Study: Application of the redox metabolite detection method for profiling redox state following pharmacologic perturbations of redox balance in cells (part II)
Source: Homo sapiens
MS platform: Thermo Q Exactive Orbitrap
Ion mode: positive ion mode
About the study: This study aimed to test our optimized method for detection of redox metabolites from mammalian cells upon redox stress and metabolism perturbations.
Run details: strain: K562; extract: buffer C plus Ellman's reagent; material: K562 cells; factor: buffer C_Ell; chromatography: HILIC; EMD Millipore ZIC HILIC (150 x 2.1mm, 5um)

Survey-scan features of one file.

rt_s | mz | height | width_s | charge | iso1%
418 | 222.108 | 1.2e5 | 15 | - | -
418 | 734.566 | 1.1e5 | 22 | - | -
418 | 172.096 | 1.1e5 | 28 | - | -
418 | 125.071 | 1.1e5 | 41 | - | -
418 | 179.106 | 1.1e5 | 59 | - | -
418 | 789.616 | 1.0e5 | 24 | - | -
418 | 532.384 | 9.3e4 | 41 | - | -
418 | 214.099 | 8.9e4 | 22 | - | -
418 | 209.153 | 8.8e4 | 37 | - | -
418 | 703.573 | 8.3e4 | 9 | - | -
418 | 236.072 | 8.2e4 | 22 | - | -
418 | 116.107 | 8.1e4 | 30 | - | -
418 | 188.111 | 7.7e4 | 17 | - | -
418 | 575.128 | 7.7e4 | 13 | - | -
418 | 125.036 | 7.3e4 | 13 | - | -
418 | 376.059 | 7.3e4 | 17 | - | -
418 | 156.987 | 6.7e4 | 13 | - | -
418 | 216.098 | 6.5e4 | 13 | - | -
418 | 121.040 | 6.5e4 | 13 | - | -
418 | 89.060 | 6.1e4 | 35 | - | -
418 | 202.042 | 6.1e4 | 9 | - | -
418 | 336.325 | 6.1e4 | 11 | - | -
418 | 228.123 | 6.0e4 | 20 | - | -
418 | 611.183 | 5.5e4 | 13 | - | -
418 | 212.164 | 5.4e4 | 30 | - | -
418 | 131.118 | 5.3e4 | 9 | - | -
418 | 684.200 | 4.8e4 | 9 | - | -
420 | 153.041 | 1.4e5 | 13 | - | -
420 | 195.101 | 1.1e5 | 72 | - | -
420 | 244.117 | 6.8e4 | 22 | - | -
420 | 154.134 | 6.8e4 | 37 | - | -
420 | 150.112 | 6.4e4 | 35 | - | -
420 | 198.112 | 6.4e4 | 11 | - | -
420 | 215.223 | 6.2e4 | 9 | - | -
420 | 374.062 | 4.9e4 | 9 | - | -
420 | 247.128 | 4.6e4 | 9 | - | -
422 | 127.050 | 5.8e5 | 13 | - | -
422 | 238.074 | 4.1e5 | 13 | - | -
422 | 175.071 | 2.3e5 | 11 | - | -
422 | 158.045 | 1.5e5 | 9 | - | -
